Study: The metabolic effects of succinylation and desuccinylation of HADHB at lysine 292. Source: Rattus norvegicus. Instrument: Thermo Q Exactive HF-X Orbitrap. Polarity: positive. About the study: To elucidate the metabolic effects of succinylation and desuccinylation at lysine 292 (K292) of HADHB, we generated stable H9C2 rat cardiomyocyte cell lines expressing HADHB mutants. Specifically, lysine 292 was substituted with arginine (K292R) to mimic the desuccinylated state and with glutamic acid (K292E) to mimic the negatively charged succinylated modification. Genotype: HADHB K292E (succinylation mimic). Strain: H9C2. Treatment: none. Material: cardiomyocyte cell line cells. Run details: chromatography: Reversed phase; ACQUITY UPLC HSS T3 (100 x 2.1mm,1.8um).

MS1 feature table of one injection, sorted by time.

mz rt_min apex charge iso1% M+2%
291.1456 2.54 2.1e6 - - -
143.0339 2.54 2.0e6 - - -
338.1965 2.54 9.2e5 - - -
256.2640 2.54 7.5e5 - - -
256.0141 2.54 6.9e5 - - -
209.4833 2.54 6.6e5 - - -
234.1337 2.54 6.0e5 - - -
237.1230 2.55 2.2e6 - - -
337.9463 2.55 1.3e6 - - -
295.1300 2.55 1.0e6 - - -
101.0967 2.55 6.5e5 - - -
922.9040 2.55 6.2e5 - - -
97.0766 2.55 6.2e5 - - -
84.0812 2.56 8.7e6 - - -
411.2272 2.56 3.2e6 3 46 -
407.2279 2.56 2.8e6 - - -
314.7051 2.56 1.9e6 2 33 -
615.9223 2.56 1.2e6 - - -
348.0702 2.56 1.1e6 - - -
390.2239 2.56 1.0e6 - - -
495.2199 2.56 9.5e5 - - -
466.2316 2.56 9.0e5 - - -
187.1445 2.56 7.5e5 - - -
495.7587 2.56 7.2e5 - - -
201.1105 2.58 6.9e5 - - -
330.8407 2.59 2.5e6 3 50 -
491.2521 2.59 1.5e6 3 75 -
126.0220 2.59 1.3e6 - - -
146.0604 2.59 7.0e5 - - -
206.1182 2.59 6.5e5 - - -
277.4976 2.59 5.9e5 - - -
373.9644 2.60 4.3e6 2 39 -
374.2178 2.60 2.7e6 2 23 -
510.0513 2.60 1.4e6 - - -
498.6179 2.60 8.6e5 - - -
158.0812 2.60 6.0e5 - - -
175.0340 2.61 2.0e6 - - -
390.1701 2.61 1.2e6 - - -
621.5729 2.61 7.8e5 - - -
215.1264 2.61 5.9e5 - - -
283.1750 2.63 7.0e6 1 12 -
510.2494 2.63 2.1e6 - - -
405.9478 2.63 2.0e6 2 64 -
540.9284 2.63 1.4e6 3 110 -
267.0431 2.63 9.5e5 - - -
265.1549 2.63 9.3e5 - - -
377.2111 2.63 9.1e5 - - -
120.0812 2.64 8.0e6 1 9 -
406.1977 2.64 1.8e6 - - -
237.1295 2.64 1.6e6 - - -
121.0649 2.64 1.5e6 - - -
504.2834 2.64 1.4e6 2 58 -
478.2682 2.64 1.1e6 - - -
321.1309 2.64 1.1e6 - - -
428.7476 2.64 9.6e5 - - -
270.1931 2.64 9.6e5 - - -
401.2861 2.64 8.1e5 - - -
94.5464 2.64 7.3e5 - - -
103.0548 2.64 6.8e5 - - -
513.7879 2.65 2.2e6 2 59 -
201.1477 2.65 1.5e6 - - -
609.3070 2.65 1.5e6 - - -
510.6512 2.65 9.1e5 - - -
637.5624 2.65 6.4e5 - - -
352.3055 2.65 6.3e5 - - -
268.8255 2.66 2.9e6 - - -
436.1451 2.66 1.6e6 - - -
402.7349 2.66 1.4e6 - - -
403.2358 2.66 1.3e6 - - -
411.9802 2.66 1.2e6 - - -
345.1694 2.66 1.2e6 - - -
259.1290 2.66 1.2e6 - - -
410.4807 2.66 1.2e6 - - -
412.2309 2.66 1.1e6 - - -
579.3019 2.68 3.8e6 - - -
281.8420 2.68 2.3e6 3 42 -
284.8299 2.68 1.5e6 - - -
547.9437 2.68 1.4e6 - - -
218.9848 2.68 1.2e6 - - -
580.2969 2.68 9.0e5 - - -
628.8223 2.68 7.0e5 - - -
246.1703 2.69 4.5e6 - - -
141.0914 2.69 3.0e6 - - -
568.3237 2.69 2.9e6 2 55 -
153.1390 2.69 2.2e6 - - -
181.0843 2.69 1.9e6 - - -
206.0404 2.69 1.1e6 - - -
400.1236 2.69 9.5e5 - - -
760.3877 2.69 8.6e5 3 142 -
390.8828 2.69 7.7e5 - - -
297.0837 2.70 4.1e6 - - -
231.6387 2.70 3.7e6 2 22 -
376.1943 2.70 3.6e6 - - -
448.2570 2.70 3.2e6 1 23 -
136.1122 2.70 1.6e6 - - -
279.4947 2.70 1.4e6 - - -
508.2936 2.70 1.3e6 - - -
712.3586 2.70 1.2e6 - - -
139.4971 2.70 8.3e5 - - -
338.4069 2.70 7.3e5 - - -
